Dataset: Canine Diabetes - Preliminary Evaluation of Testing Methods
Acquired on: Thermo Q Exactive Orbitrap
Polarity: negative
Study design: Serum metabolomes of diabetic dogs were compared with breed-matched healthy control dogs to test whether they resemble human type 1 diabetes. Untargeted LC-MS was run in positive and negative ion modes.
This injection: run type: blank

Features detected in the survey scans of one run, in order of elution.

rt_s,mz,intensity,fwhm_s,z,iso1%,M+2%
936,102.9329,1.4e5,31,-,-,-
936,106.0120,2.5e4,2,-,-,-
937,156.0316,3.3e4,1,-,-,-
937,185.0830,3.2e4,5,-,-,-
937,167.0364,2.9e4,5,-,-,-
937,101.0355,2.3e4,4,-,-,-
937,172.0514,2.0e4,2,-,-,-
937,133.0600,3.5e4,4,-,-,-
937,84.9902,2.3e4,4,-,-,-
937,187.0817,2.0e4,6,-,-,-
938,846.5629,2.6e4,2,-,-,-
938,86.0243,2.5e4,3,-,-,-
938,297.2434,2.1e4,1,-,-,-
938,896.5593,2.1e4,1,-,-,-
938,119.0248,1.1e5,27,-,-,-
938,144.0565,9.9e4,19,-,-,-
938,142.0408,9.7e4,22,-,-,-
938,173.0829,8.6e4,35,-,-,-
938,169.0519,8.5e4,8,-,-,-
938,133.0407,7.9e4,8,-,-,-
938,141.0206,6.9e4,2,-,-,-
938,210.0784,6.1e4,12,-,-,-
938,156.0566,5.1e4,3,-,-,-
938,200.0940,4.8e4,5,-,-,-
938,223.0736,4.5e4,1,-,-,-
938,115.0303,4.3e4,7,-,-,-
938,117.0288,4.3e4,5,-,-,-
938,128.0253,4.2e4,3,-,-,-
938,212.0940,3.6e4,3,-,-,-
938,188.0943,3.5e4,1,-,-,-
938,228.0890,3.4e4,1,-,-,-
938,243.0993,3.4e4,1,-,-,-
938,168.0312,2.7e4,1,-,-,-
938,203.0938,2.5e4,2,-,-,-
938,239.1050,2.4e4,2,-,-,-
938,185.0581,2.4e4,3,-,-,-
938,181.0519,2.3e4,4,-,-,-
938,232.0838,2.1e4,2,-,-,-
938,149.0548,2.0e4,4,-,-,-
938,116.8951,1.3e5,8,-,-,-
938,138.0309,3.3e4,3,-,-,-
938,162.0308,2.6e4,5,-,-,-
938,776.5451,2.6e4,1,-,-,-
938,858.6104,2.2e4,2,-,-,-
938,227.1049,2.2e4,2,-,-,-
938,186.0424,2.0e4,3,-,-,-
939,200.8588,2.7e4,8,-,-,-
939,170.0565,2.3e4,2,-,-,-
939,112.9988,6.7e4,4,-,-,-
939,135.0565,4.8e4,6,-,-,-
939,175.0260,2.4e4,2,-,-,-
939,314.0789,5.1e4,3,-,-,-
939,820.5621,2.1e4,4,-,-,-
939,214.8592,8.7e4,160,-,-,-
939,241.0561,5.4e4,3,-,-,-
939,284.8411,2.5e4,4,-,-,-
939,83.9300,2.5e4,2,-,-,-
940,581.1397,6.7e4,3,1,50,35
940,155.0462,3.1e4,4,-,-,-
940,158.0723,2.4e4,3,-,-,-
940,191.9506,2.1e4,2,-,-,-
940,240.0595,7.9e4,3,-,-,-
940,167.0573,2.8e4,4,-,-,-
940,241.0841,2.6e4,3,-,-,-
940,195.9257,2.0e4,5,-,-,-
940,141.0668,3.3e4,10,-,-,-
940,91.0216,2.6e4,2,-,-,-
940,101.0355,2.0e4,2,-,-,-
940,223.0277,5.7e4,3,-,-,-
940,315.0758,3.4e4,3,-,-,-
941,510.1274,2.0e4,2,-,-,-
941,174.9263,3.0e4,3,-,-,-
941,117.0603,4.7e4,4,-,-,-
942,136.0150,2.8e4,2,-,-,-
942,115.0303,3.5e4,2,-,-,-
942,198.8969,2.3e4,1,-,-,-
942,116.7950,4.3e4,5,-,-,-
942,110.0250,2.2e4,2,-,-,-
943,182.9501,5.3e4,38,-,-,-
943,135.0201,3.5e4,4,-,-,-
943,98.9065,2.0e4,2,-,-,-
943,116.8949,1.3e5,13,-,-,-
943,90.9800,3.3e4,5,-,-,-
944,121.0043,4.4e4,60,-,-,-
944,137.9864,2.7e4,5,-,-,-
944,92.9283,3.5e4,4,-,-,-
944,533.1817,2.3e4,2,-,-,-
944,875.4928,2.1e4,3,-,-,-
945,93.0203,2.6e4,1,-,-,-
945,250.8871,2.1e4,2,-,-,-
945,95.0247,1.4e5,3,-,-,-
945,134.0473,3.0e4,2,-,-,-
945,156.0314,2.8e4,1,-,-,-
945,122.0553,2.7e4,4,-,-,-
945,168.0412,2.1e4,2,-,-,-
945,124.0153,2.0e4,4,-,-,-
945,163.9080,4.3e4,18,-,-,-
945,117.0606,4.3e4,2,-,-,-
945,129.0203,2.3e4,2,-,-,-
945,820.5602,2.2e4,4,-,-,-
